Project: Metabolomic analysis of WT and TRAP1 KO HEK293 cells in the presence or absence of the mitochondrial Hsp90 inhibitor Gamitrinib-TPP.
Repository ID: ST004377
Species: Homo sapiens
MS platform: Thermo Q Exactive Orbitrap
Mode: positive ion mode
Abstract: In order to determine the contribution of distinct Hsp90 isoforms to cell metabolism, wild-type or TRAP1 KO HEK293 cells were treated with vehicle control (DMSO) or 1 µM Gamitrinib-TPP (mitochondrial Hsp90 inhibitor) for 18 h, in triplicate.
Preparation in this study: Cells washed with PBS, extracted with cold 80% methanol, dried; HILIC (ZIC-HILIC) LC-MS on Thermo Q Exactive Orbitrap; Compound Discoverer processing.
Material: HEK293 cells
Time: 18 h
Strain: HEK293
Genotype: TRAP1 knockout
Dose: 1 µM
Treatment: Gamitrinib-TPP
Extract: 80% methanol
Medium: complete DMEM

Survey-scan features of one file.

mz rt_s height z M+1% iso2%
132.066 1271 1.7e5 - - -
171.149 1271 1.6e5 - - -
197.165 1271 1.5e5 - - -
125.107 1271 1.5e5 - - -
170.129 1271 1.3e5 - - -
101.060 1271 1.3e5 - - -
72.081 1271 1.3e5 - - -
157.122 1271 1.3e5 - - -
72.044 1271 1.1e5 - - -
155.107 1271 1.0e5 - - -
151.061 1271 9.9e4 - - -
88.039 1271 9.7e4 - - -
220.155 1271 9.6e4 - - -
129.115 1271 9.3e4 - - -
171.138 1271 9.2e4 - - -
196.108 1271 9.1e4 - - -
183.161 1271 6.3e4 - - -
187.155 1271 6.1e4 - - -
183.174 1271 5.4e4 - - -
164.106 1271 5.1e4 - - -
128.107 1272 2.2e5 - - -
101.067 1272 2.1e5 - - -
130.123 1272 1.4e5 - - -
125.095 1272 1.3e5 - - -
98.075 1272 9.9e4 - - -
113.060 1272 8.3e4 - - -
231.135 1272 8.3e4 - - -
200.023 1272 8.3e4 - - -
109.063 1272 7.4e4 - - -
184.046 1272 7.0e4 - - -
125.092 1273 2.2e5 - - -
115.095 1273 2.0e5 - - -
195.135 1273 1.7e5 - - -
152.101 1273 1.6e5 - - -
150.086 1273 1.6e5 - - -
71.060 1273 1.4e5 - - -
86.096 1273 1.2e5 - - -
212.151 1273 1.2e5 - - -
137.046 1273 9.9e4 - - -
139.062 1273 9.8e4 - - -
